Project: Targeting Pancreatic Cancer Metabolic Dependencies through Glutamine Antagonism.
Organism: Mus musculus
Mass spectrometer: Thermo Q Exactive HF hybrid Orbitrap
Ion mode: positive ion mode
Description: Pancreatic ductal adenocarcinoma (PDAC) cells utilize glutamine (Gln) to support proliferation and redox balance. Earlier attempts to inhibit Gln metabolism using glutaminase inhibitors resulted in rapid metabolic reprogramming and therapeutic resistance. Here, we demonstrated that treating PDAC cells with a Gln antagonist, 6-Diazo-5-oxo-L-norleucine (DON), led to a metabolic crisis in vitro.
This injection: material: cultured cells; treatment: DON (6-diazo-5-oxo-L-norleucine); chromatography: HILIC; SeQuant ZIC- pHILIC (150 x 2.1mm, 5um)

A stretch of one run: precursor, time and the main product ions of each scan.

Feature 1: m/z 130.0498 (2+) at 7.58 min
strong (>30%): 84.0451
medium (5-30%): 56.0503 78.0824 78.0943 78.1035 122.0131 122.0249 122.0404 130.0501
weak (<5%): 74.0971 78.0659 78.0771 121.9909 122.0010

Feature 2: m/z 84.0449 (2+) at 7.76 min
strong (>30%): 56.0503 84.0451
medium (5-30%): 78.0698 78.0786 78.0841 78.0936 78.1054 78.1117 78.1168
weak (<5%): 54.2244 59.9789 78.0649 87.3265 94.9089

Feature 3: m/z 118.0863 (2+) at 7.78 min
strong (>30%): 58.0660 118.0866
medium (5-30%): 59.0738 78.0780 78.0939 78.1010 78.1136 122.0003 122.0200 122.0339
weak (<5%): 78.0686 108.5756 121.9898 122.0447

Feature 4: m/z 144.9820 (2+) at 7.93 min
strong (>30%): 62.9299 121.9664
medium (5-30%): 78.0706 78.0783 78.0838 78.0919 78.1033 78.1133 108.1609 121.9968 122.0124 122.0234 122.0443 122.0642

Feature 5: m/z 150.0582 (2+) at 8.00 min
strong (>30%): 56.0503 61.0115 104.0533 133.0319
medium (5-30%): 74.0243 74.0608 78.0787 78.1020 87.0270 102.0555 121.9920 122.0232 122.0372 150.0582

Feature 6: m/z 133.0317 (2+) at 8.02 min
strong (>30%): 61.0115 87.0270 133.0319
medium (5-30%): 58.9959 72.0036 78.0793 78.0900 78.1038 85.0114 85.0290 87.1005 121.9967 122.0158 122.0415

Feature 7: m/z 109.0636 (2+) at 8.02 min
strong (>30%): 60.0574 63.0182
medium (5-30%): 78.0808 78.0909 78.1037 121.9952 122.0146 122.0391
weak (<5%): 78.0662 78.0706 78.0979 121.9761 122.0633 125.4122

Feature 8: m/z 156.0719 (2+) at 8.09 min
strong (>30%): 60.0574 63.0182 109.0638 138.0487
medium (5-30%): 77.0283 78.0807 78.0908 91.0405 107.0658 121.9944 122.0134 122.0400 156.0721
weak (<5%): 78.1048

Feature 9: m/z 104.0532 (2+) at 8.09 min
strong (>30%): 56.0503 61.0115
medium (5-30%): 62.9299 78.0814 78.0903 78.1036 121.9929 122.0233 122.0369 122.0622
weak (<5%): 78.0705 107.7606 122.0031 122.0477

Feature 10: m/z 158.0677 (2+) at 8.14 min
strong (>30%): 60.0574 65.0141 78.0939 78.1014 111.0594 122.0127 122.0241 122.0407 140.0441
medium (5-30%): 78.0673 78.1069 107.0662 108.6758 121.9923

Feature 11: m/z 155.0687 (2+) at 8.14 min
strong (>30%): 59.0540 62.0149 63.0183 78.0819 78.0926 78.1005 78.1140 108.0606 121.9955 122.0178 122.0443 137.0452
medium (5-30%): 78.0766 108.1251

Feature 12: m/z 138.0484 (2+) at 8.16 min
strong (>30%): 63.0182 91.0403 138.0486
medium (5-30%): 57.0529 61.0025 75.0136 78.0815 78.0932 78.1041 89.0249 89.0425 108.0111 122.0154 122.0268

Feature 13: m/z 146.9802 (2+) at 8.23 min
strong (>30%): 64.9280 78.0927 78.1035 122.0197 122.0414 123.9647
medium (5-30%): 78.0787 78.0840 78.0974 78.1144 121.9929 122.0032 122.0627 125.8440

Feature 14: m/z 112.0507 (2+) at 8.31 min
strong (>30%): 95.0246 112.0509
medium (5-30%): 69.0454 78.0807 78.0922 94.0407 95.0609 122.0397
weak (<5%): 78.1008 78.1098 121.9905 122.0010 122.0126 122.0237

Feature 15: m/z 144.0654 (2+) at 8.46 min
strong (>30%): 70.0659 78.0839 78.0976 78.1077 98.0606 121.9966 122.0222 122.0421
medium (5-30%): 78.0709 78.0790 78.0913 107.7801 122.0539 144.0653

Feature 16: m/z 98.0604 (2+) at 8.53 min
strong (>30%): 70.0659 98.0606
medium (5-30%): 68.0503 69.0582 78.0691 78.0804 78.0910 78.0964 78.1046 80.0500
weak (<5%): 78.1125 108.3102 108.3181 108.3277

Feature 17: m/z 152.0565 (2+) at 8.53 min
strong (>30%): 152.0568
medium (5-30%): 78.0930 110.0353 122.0138 122.0406 128.0453 135.0304
weak (<5%): 78.0822 78.1009 78.1066 107.6726 121.9927 122.0249 125.5792

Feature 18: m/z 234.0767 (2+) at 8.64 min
strong (>30%): 144.9931 234.0771
medium (5-30%): 112.0737 122.0177 122.0269
weak (<5%): 78.0776 78.0834 78.0985 78.1005 78.1056 121.9979 122.0417 122.0507 163.0038

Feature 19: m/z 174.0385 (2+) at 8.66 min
strong (>30%): 78.0802 78.0920 78.1019 121.9955 122.0057 122.0213 122.0407 174.0387
medium (5-30%): 78.0665 78.0845 78.1070 78.1166 121.9726 122.0500

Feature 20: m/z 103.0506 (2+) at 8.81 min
strong (>30%): 58.0297 75.0561 78.0762 78.0915 78.1042 86.0244 121.9861 121.9972 122.0161 122.0406
medium (5-30%): 78.0665 78.0815 108.5263 121.9670

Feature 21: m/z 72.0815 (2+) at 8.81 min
strong (>30%): 55.0551 57.0582 72.0816
medium (5-30%): 56.0504 78.0909
weak (<5%): 53.0394 78.0768 78.0954 78.1022 78.1130

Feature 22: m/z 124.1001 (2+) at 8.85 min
strong (>30%): 77.0920
medium (5-30%): 59.0685 78.0913 78.1033 122.0161 122.0411
weak (<5%): 61.0652 78.0674 78.0762 78.0817 78.0858 121.9887 121.9988 122.0071

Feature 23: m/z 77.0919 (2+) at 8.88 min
strong (>30%): 59.0685 77.0920
medium (5-30%): 61.0653
weak (<5%): 57.0528 60.0574

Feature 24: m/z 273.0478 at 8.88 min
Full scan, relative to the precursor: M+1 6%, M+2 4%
strong (>30%): 78.0764 78.0820 78.0921 78.0992 78.1049 78.1118 107.9155 121.9946 122.0147 122.0401 273.0486
medium (5-30%): 107.9072 125.8686 215.2211

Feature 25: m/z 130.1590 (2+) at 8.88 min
strong (>30%): 57.0707 74.0971 78.0797 121.9973 122.0168 122.0414 130.1592
medium (5-30%): 78.0706 78.0892 78.0948 78.1014 107.4647 122.0274 125.3469

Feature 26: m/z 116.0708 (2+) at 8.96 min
strong (>30%): 70.0659
medium (5-30%): 116.0708
weak (<5%): 78.0825 78.0940 78.1024 121.9908 122.0124 122.0241 122.0394

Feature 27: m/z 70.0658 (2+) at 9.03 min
strong (>30%): 70.0659
weak (<5%): 68.0503 78.0788 78.0921 78.1028 78.1128

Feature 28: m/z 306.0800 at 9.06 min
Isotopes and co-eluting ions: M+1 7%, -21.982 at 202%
strong (>30%): 174.0387 306.0806
medium (5-30%): 78.0968 121.9968 122.0160 122.0411
weak (<5%): 78.0810 78.0921 78.1046 78.1092 122.0262

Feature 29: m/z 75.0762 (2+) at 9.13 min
strong (>30%): 75.0763
weak (<5%): 73.0608 78.0824 78.0896 78.0949 78.1056

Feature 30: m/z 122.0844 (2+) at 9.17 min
strong (>30%): 75.0763
medium (5-30%): 122.0846

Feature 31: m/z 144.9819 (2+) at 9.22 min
strong (>30%): 62.9299 121.9666
medium (5-30%): 78.0764 78.0818 78.0878 78.0930 78.1016 78.1153 108.2480 121.9897 122.0010 122.0117 122.0226 122.0397

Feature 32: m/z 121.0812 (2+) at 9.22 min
strong (>30%): 74.0731 74.0793
medium (5-30%): 75.0763 78.0795 78.0904 78.1041 121.0807
weak (<5%): 78.0691 78.0854 78.0960 78.1094 107.9094 125.8667

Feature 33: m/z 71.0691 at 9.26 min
strong (>30%): 71.0692
weak (<5%): 69.0536

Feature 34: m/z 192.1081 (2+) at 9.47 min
strong (>30%): 98.0782 130.0676 145.0996 174.0848
medium (5-30%): 78.0927 101.0697 122.0242 127.0761 156.0742 192.1083
weak (<5%): 78.0810 114.0726 122.0009 122.0416

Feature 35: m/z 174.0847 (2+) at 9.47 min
strong (>30%): 101.0697 127.0762 130.0676
medium (5-30%): 78.0799 78.0910 78.0968 78.1004 98.0782 121.9956 122.0179 122.0356 156.0741 174.0848
weak (<5%): 111.0651

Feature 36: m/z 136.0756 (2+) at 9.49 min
strong (>30%): 91.0549
medium (5-30%): 65.0395 78.0912 107.0497 119.0494 122.0210 136.0757
weak (<5%): 78.0815 78.0989 78.1043 118.0656 121.9906 122.0098 122.0342

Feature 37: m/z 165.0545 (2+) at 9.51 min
strong (>30%): 95.0497 119.0494 123.0443
medium (5-30%): 78.0929 91.0549 121.9936 122.0139 122.0244 122.0410 147.0442 165.0552
weak (<5%): 78.0827 78.0977 105.0449

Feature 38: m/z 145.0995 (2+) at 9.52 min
strong (>30%): 98.0783 127.0762 145.0997
medium (5-30%): 62.9300 78.0817 78.0909 78.1048 114.0731 121.9669 121.9897 122.0012 122.0105 122.0206 122.0355

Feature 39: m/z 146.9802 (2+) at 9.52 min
strong (>30%): 64.9281 78.0805 78.1037 91.0550 119.0494 122.0232 123.9645
medium (5-30%): 78.0902 78.0959 121.9729 121.9919 122.0026 122.0127 122.0377

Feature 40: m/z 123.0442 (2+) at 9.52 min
strong (>30%): 95.0498
medium (5-30%): 78.0747 78.0844 78.0937 78.1061 80.0500 105.0451 123.0441
weak (<5%): 53.0394 67.0550 78.0786 78.1175 125.3185 125.3297

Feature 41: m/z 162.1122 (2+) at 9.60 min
strong (>30%): 162.1125
medium (5-30%): 60.0816 78.0800 78.0898 78.1037 85.0290 102.0919 103.0394 122.0203
weak (<5%): 78.0684 78.0980 121.9882 121.9989 122.0356

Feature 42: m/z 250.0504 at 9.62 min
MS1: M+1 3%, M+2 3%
strong (>30%): 78.0798 78.1011 121.9916 122.0215 122.0450 160.9670 250.0512
medium (5-30%): 78.0704 78.0891 78.0947 78.1133 121.9749 122.0026 122.0102

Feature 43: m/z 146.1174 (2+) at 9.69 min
strong (>30%): 60.0816 87.0447 146.1177
medium (5-30%): 78.0696 78.0794 78.0852 78.0950 78.1080 78.1154 100.0759 108.4469 122.0041 122.0237 122.0490

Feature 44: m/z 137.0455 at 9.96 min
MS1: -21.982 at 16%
strong (>30%): 78.0676 78.0807 78.0888 78.0957 78.1001 78.1066 121.9962 122.0119 122.0237 122.0340 122.0446 137.0461
medium (5-30%): 122.0642 126.1095

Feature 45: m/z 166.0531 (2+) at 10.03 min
strong (>30%): 56.0503 74.0244
medium (5-30%): 75.0271 78.0781 78.0897 78.1009 78.1095 102.0556 121.9928 122.0187 122.0263 122.0373 149.0269 166.0537

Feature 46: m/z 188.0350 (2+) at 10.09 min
strong (>30%): 78.0665 78.0721 78.0771 78.0825 78.0883 78.0938 78.1027 121.9997 122.0218 122.0400 122.0650 124.0374 188.0363
medium (5-30%): 78.1155

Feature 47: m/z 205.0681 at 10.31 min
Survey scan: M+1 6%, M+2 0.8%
strong (>30%): 205.0682
medium (5-30%): 78.0822 78.0927 78.1055 121.9971 122.0171 122.0413
weak (<5%): 78.0561 78.0669 78.0716 78.1000 78.1130 122.0331 122.0671

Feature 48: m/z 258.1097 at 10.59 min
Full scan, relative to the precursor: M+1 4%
strong (>30%): 104.1075
medium (5-30%): 60.0816 86.0971 98.9847 125.0000 184.0730 258.1102
weak (<5%): 71.0736 78.0837 78.0959 78.1050 122.0014 122.0250 122.0435

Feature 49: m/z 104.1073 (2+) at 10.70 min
strong (>30%): 60.0816 104.1075
medium (5-30%): 78.0820 78.0907 78.0974 78.1018 122.0001 122.0169 122.0305 122.0401
weak (<5%): 58.0660 78.0685 78.1086 122.0605

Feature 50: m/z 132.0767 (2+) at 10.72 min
strong (>30%): 90.0556 132.0770
medium (5-30%): 78.0718 78.0822 78.0916 78.1049 78.1166 121.9758 121.9942 122.0137 122.0252 122.0386 122.0491
weak (<5%): 78.0998

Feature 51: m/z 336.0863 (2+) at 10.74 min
strong (>30%): 104.1074 176.9615 202.9771 336.0872
medium (5-30%): 60.0816 71.0738 78.0927 78.1043 86.0971 122.0206 122.0426 182.0843 184.9667 262.0499

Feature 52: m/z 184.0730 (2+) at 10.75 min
strong (>30%): 86.0971 184.0733
medium (5-30%): 60.0816 71.0737 78.0797 78.0907 78.1048 98.9848 121.9933 122.0040 122.0148 122.0258 122.0416 125.0001

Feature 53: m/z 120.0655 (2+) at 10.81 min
strong (>30%): 56.0503 74.0608
medium (5-30%): 78.0819 78.0903 78.0960 78.1018 78.1074 102.0555 120.0656 121.9932 122.0041 122.0205 122.0421
weak (<5%): 57.0343

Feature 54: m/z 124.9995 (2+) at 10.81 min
strong (>30%): 98.9846 125.0000
medium (5-30%): 60.0573 78.0679 78.0761 78.0815 78.0895 78.0963 78.1005 121.9973 122.0128 122.0260 122.0349 122.0456

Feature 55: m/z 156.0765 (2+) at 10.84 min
strong (>30%): 110.0716
medium (5-30%): 78.0936 78.1091 83.0611 93.0452 95.0606 121.9969 122.0215 122.0515 156.0768
weak (<5%): 78.0812 82.0532 122.0316 122.0409

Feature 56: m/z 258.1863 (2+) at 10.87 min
strong (>30%): 104.1074
medium (5-30%): 60.0816 71.0738 86.0971 98.9846 124.9999 184.0732
weak (<5%): 78.0934 122.0190

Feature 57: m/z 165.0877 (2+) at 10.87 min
strong (>30%): 118.0794
medium (5-30%): 88.0608 89.0685 100.0561 102.0717 165.0881
weak (<5%): 60.0574 78.0821 78.0943 78.1046 121.9935 122.0183 122.0367

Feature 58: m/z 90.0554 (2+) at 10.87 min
strong (>30%): 72.0815 78.0794 78.0922
medium (5-30%): 70.0659 78.0674 78.0966 78.1010 78.1063 78.1154 90.0555 93.1861 93.8147 107.5084 107.5164

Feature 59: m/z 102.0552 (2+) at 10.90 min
strong (>30%): 56.0503
medium (5-30%): 58.0660 74.0971 78.0791 78.0921 78.1021 102.0556
weak (<5%): 84.0451

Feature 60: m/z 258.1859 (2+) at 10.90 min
strong (>30%): 104.1075
medium (5-30%): 60.0816 86.0971 98.9846 125.0001 184.0731
weak (<5%): 71.0737 78.0945 78.1060 122.0228

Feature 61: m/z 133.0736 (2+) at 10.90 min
strong (>30%): 90.0556 91.0588
medium (5-30%): 78.1038 121.9956 122.0225
weak (<5%): 78.0706 78.0790 78.0928 78.1141 87.0562 88.0594 115.0705 122.0113 122.0439

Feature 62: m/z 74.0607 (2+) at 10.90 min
strong (>30%): 56.0503 57.0343 74.0608
medium (5-30%): 78.0816 78.0941 78.1033
weak (<5%): 78.0491 78.0692 78.0989 78.1133 78.1383 94.2826

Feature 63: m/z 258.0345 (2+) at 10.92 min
strong (>30%): 104.1074
medium (5-30%): 60.0816 71.0737 86.0971 98.9846 125.0000 184.0733

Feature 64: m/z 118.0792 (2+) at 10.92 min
strong (>30%): 89.0685 100.0561 118.0794
medium (5-30%): 60.0573 78.0817 78.0935 78.0995 78.1085 87.0526 88.0607 122.0001 122.0238 122.0415 122.0531

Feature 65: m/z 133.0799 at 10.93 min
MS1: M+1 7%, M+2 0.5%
strong (>30%): 90.0556 91.0587 133.0811
medium (5-30%): 78.0801 78.1055 88.0593 122.0004 122.0180 122.0399
weak (<5%): 78.0938 78.0995 115.0700 121.9733 121.9897

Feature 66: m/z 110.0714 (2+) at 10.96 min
strong (>30%): 83.0610 93.0452 110.0716
medium (5-30%): 56.0503 78.0805 78.1056 81.0455 82.0533 122.0015 122.0165 122.0377
weak (<5%): 78.0892 78.1002 108.0603

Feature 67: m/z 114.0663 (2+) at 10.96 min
strong (>30%): 114.0665
medium (5-30%): 78.0664 78.0755 78.0801 78.0898 78.0960 78.1018 78.1137 86.0719 121.9932 122.0105 122.0222 122.0349 122.0456

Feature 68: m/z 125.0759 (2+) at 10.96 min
strong (>30%): 60.0574 78.0678 98.9846
medium (5-30%): 78.0928 78.1043 78.1156 107.0659 107.4033 121.9968 122.0070 122.0249 122.0472
weak (<5%): 107.4200 122.0144

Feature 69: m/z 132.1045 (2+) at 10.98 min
strong (>30%): 90.0555
weak (<5%): 78.0812 78.0924 78.1005 87.0558 114.0670 115.0504 121.9906 122.0124 122.0234 122.0398

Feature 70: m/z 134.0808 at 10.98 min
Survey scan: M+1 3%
strong (>30%): 92.0598 122.0201 134.0811
medium (5-30%): 78.0693 78.0798 78.0855 78.0903 78.0962 78.1043 91.0590 121.9975 122.0448
weak (<5%): 78.0584 121.9774

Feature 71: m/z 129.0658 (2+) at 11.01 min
strong (>30%): 83.0611
medium (5-30%): 56.0504 78.0934 78.1043 122.0180 129.0660
weak (<5%): 78.0804 78.0855 78.0985 78.1160 122.0023 122.0391

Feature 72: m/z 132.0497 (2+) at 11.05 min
strong (>30%): 90.0556
medium (5-30%): 122.0239
weak (<5%): 78.0848 78.0952 78.1027 87.0559 114.0664 122.0037

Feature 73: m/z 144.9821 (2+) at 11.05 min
strong (>30%): 62.9299 78.1032 121.9666 121.9953 122.0157 122.0427
medium (5-30%): 78.0695 78.0796 78.0904 78.0957 78.1161 108.2180 122.0270 126.2337

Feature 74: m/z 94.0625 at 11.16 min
strong (>30%): 78.0558 78.0616 78.0673 78.0780 78.0835 78.0947 78.0986 78.1032 78.1116 94.0622
medium (5-30%): 78.0719

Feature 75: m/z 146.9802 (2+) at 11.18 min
strong (>30%): 64.9282 78.0814 78.0962 78.1066 121.9960 122.0220 122.0435 123.9645
medium (5-30%): 78.0679 78.0763 78.0895 78.1009 122.0114 126.5573

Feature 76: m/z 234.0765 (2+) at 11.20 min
strong (>30%): 144.9931 234.0770
medium (5-30%): 78.0703 78.0816 78.0917 78.1003 78.1055 112.0737 121.9937 122.0040 122.0143 122.0255 122.0407 213.7112

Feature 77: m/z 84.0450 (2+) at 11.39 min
strong (>30%): 56.0503 84.0451
medium (5-30%): 78.0772 78.0827 78.0920 78.1054
weak (<5%): 71.0275 78.0574 78.0677 78.1000 78.1129 78.1170 93.8796 93.8862

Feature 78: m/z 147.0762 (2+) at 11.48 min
strong (>30%): 84.0451 130.0500
medium (5-30%): 56.0505 78.0799 78.0888 78.0946 78.1017 121.9950 122.0141 122.0405 123.9648
weak (<5%): 78.1070 78.1143 122.0252

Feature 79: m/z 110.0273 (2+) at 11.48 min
strong (>30%): 78.0989 83.0611 93.0452 121.9902
medium (5-30%): 56.0503 78.0784 78.0866 78.1093 92.0172 122.0063 122.0174 122.0286 122.0396 125.4289

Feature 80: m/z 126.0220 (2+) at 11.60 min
strong (>30%): 108.0117 126.0222
medium (5-30%): 78.0819 78.0882 78.1030 121.9901 122.0129 122.0422
weak (<5%): 78.0765 78.0938 108.5929 108.9960 122.0008 122.0588

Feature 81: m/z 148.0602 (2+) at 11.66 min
strong (>30%): 84.0451
medium (5-30%): 78.0792 78.0883 78.0978 78.0991 78.1049 85.0485 102.0553 121.9888 122.0001 122.0165 122.0255 122.0396 130.0500

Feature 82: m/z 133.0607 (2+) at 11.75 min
strong (>30%): 74.0245 78.0758 78.0910 78.0949 78.0988 78.1069 78.1113 121.9925 122.0113 122.0272 122.0367
medium (5-30%): 78.0661 78.0811 78.0862

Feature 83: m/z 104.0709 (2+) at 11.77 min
strong (>30%): 69.0344 78.0907 87.0446 122.0191
medium (5-30%): 62.9297 78.0797 78.0955 78.1036 78.1086 86.0607 121.9677 121.9997 122.0276 122.0443

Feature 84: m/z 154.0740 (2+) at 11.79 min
strong (>30%): 89.0555
medium (5-30%): 60.0573 107.0658 136.0636 154.0741
weak (<5%): 78.0776 121.9905 122.0204 122.0286

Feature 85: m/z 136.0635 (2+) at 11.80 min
strong (>30%): 89.0555
medium (5-30%): 60.0573 78.0809 78.0896 78.1013 121.9983 122.0152 122.0380 136.0632
weak (<5%): 78.0670 78.0950 107.4347 121.9890 125.3095

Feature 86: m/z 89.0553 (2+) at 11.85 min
strong (>30%): 60.0574 89.0555
medium (5-30%): 78.0659 78.0754 78.0803 78.0896 78.1020 78.1137 107.7717
weak (<5%): 54.2360 78.0703 78.0961 104.6363 107.7806

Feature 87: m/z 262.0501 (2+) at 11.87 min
strong (>30%): 86.0970 176.9614 202.9771 262.0505
medium (5-30%): 60.0816 71.0738 78.0781 78.0907 78.1008 122.0123 184.9668 244.0402
weak (<5%): 122.0302 213.0849

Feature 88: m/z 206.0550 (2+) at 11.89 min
strong (>30%): 146.9818 206.0552
medium (5-30%): 78.0761 78.0816 78.0877 78.0966 78.1014 86.0971 121.9896 122.0120 122.0300 122.0401 214.5250
weak (<5%): 71.0739

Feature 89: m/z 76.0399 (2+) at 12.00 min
strong (>30%): 76.0399 78.0760 78.0815 78.0871 78.0924 78.0965 78.1011 78.1065 78.1148
medium (5-30%): 51.5525 78.0627 78.0744 78.1289

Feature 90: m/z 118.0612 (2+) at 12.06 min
strong (>30%): 72.0564 73.0404 76.0401 101.0350 118.0613
medium (5-30%): 55.0299 78.0917 121.9994 122.0233 122.0416
weak (<5%): 78.0797 78.1010 78.1065 89.0683

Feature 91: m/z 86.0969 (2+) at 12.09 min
strong (>30%): 71.0737 86.0971
medium (5-30%): 56.0503 78.0667 78.0742 78.0792 78.0872 78.0924 78.0971 78.1031 78.1069 78.1131 93.8145
weak (<5%): 54.2351
